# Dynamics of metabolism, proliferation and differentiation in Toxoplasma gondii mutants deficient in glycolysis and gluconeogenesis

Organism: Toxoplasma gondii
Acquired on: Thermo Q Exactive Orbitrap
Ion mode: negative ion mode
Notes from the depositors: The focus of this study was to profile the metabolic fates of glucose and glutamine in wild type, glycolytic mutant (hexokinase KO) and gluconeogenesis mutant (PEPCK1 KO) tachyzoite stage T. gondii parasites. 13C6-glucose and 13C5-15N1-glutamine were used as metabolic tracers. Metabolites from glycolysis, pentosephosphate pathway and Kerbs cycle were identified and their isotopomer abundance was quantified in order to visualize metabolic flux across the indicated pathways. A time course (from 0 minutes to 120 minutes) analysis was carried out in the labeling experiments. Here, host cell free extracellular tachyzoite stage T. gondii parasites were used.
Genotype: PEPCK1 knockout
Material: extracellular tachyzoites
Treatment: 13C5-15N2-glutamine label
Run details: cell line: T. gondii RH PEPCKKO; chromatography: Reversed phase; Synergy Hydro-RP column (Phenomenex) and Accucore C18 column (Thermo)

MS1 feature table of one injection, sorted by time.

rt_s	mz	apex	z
1067	216.087	6.1e4	-
1068	404.846	1.4e5	-
1068	250.884	8.2e4	-
1068	199.804	7.6e4	-
1068	229.901	6.6e4	-
1068	205.071	6.1e4	-
1069	134.046	8.2e4	-
1069	257.139	6.1e4	-
1069	341.233	6.2e4	-
1070	489.284	6.1e4	-
1070	134.048	1.0e5	-
1070	284.114	6.7e4	-
1070	303.145	6.2e4	-
1071	209.081	6.7e4	-
1071	188.932	3.2e5	-
1071	168.948	8.3e4	-
1072	237.933	7.4e4	-
1072	228.959	1.9e5	-
1072	335.891	6.2e4	-
1073	462.804	1.0e5	-
1073	238.858	1.2e5	-
1074	318.872	8.9e4	-
1074	125.898	6.4e4	-
1074	375.843	1.1e5	-
1075	352.854	8.6e4	-
1075	233.930	1.2e5	-
1075	324.908	6.7e4	-
1076	178.903	1.2e5	-
1076	134.048	1.1e5	-
1077	240.855	8.8e4	-
1077	394.817	6.8e4	-
1077	125.899	6.6e4	-
1077	103.919	1.5e5	-
1077	297.827	1.3e5	-
1077	209.926	6.6e4	-
1078	150.982	1.6e5	-
1078	247.962	1.3e5	-
1078	443.831	6.5e4	-
1078	307.856	3.2e5	-
1078	227.904	9.3e4	-
1079	189.869	6.7e4	-
1080	239.903	1.7e5	-
1081	230.766	1.5e5	-
1082	163.940	6.6e4	-
1082	179.935	7.6e4	-
1082	125.898	6.4e4	-
1083	229.874	1.5e5	-
1083	194.927	7.5e4	-
1083	196.943	6.9e4	-
1084	231.871	6.1e4	-
1086	378.858	6.1e4	-
1087	236.758	7.6e4	-
1087	198.935	6.2e4	-
1087	196.893	1.1e5	-
1088	212.928	1.2e5	-
1088	134.048	1.1e5	-
1088	164.934	1.0e5	-
1088	194.889	7.6e4	-
1090	232.763	2.8e5	-
1090	184.933	7.0e4	-
1090	306.859	7.9e4	-
1090	244.814	7.4e4	-
1091	316.887	1.7e5	-
1091	326.843	1.8e5	-
1091	238.871	1.3e5	-
1091	278.880	1.3e5	-
1091	160.929	8.9e4	-
1091	277.876	6.7e4	-
1092	400.847	7.3e4	-
1092	234.761	1.8e5	-
1092	248.846	8.0e4	-
1093	342.815	9.2e4	-
1093	384.801	7.9e4	-
1093	188.852	1.2e5	-
1093	322.831	1.1e5	-
1093	216.918	9.3e4	-
1094	316.814	7.8e4	-
1094	209.833	1.5e5	-
1094	144.065	6.2e4	-
1095	260.873	7.9e4	-
1095	232.935	7.1e4	-
1095	322.904	6.3e4	-
1095	180.911	2.9e5	-
1095	152.894	1.7e5	-
1095	185.892	9.1e4	-
1095	322.843	6.6e4	-
1097	309.870	1.4e5	-
1098	238.891	1.1e5	-
1098	256.840	6.7e4	-
1099	270.829	1.1e5	-
1100	257.819	2.9e5	-
1100	299.841	6.1e4	-
1101	241.882	3.3e5	-
1101	254.917	2.5e5	-
1101	194.927	2.3e5	-
1101	254.843	2.0e5	-
1101	394.830	1.2e5	-
1101	300.862	1.1e5	-
1101	231.853	8.9e4	-
1101	216.889	8.6e4	-
1101	232.922	7.8e4	-
1101	310.871	7.7e4	-
1101	247.839	6.5e4	-
1101	241.108	6.3e4	-
1101	328.787	6.0e4	-
1102	255.822	3.1e5	-
1102	193.815	6.3e4	-
1103	332.860	2.2e5	-
1105	462.819	6.5e4	-
1107	244.888	9.0e4	-
1108	163.846	6.1e4	-
1108	259.816	1.2e5	-
1108	201.801	1.1e5	-
1109	627.405	1.1e5	-
1109	311.169	9.3e4	-
1111	154.897	6.7e4	-
1117	134.048	9.0e4	-
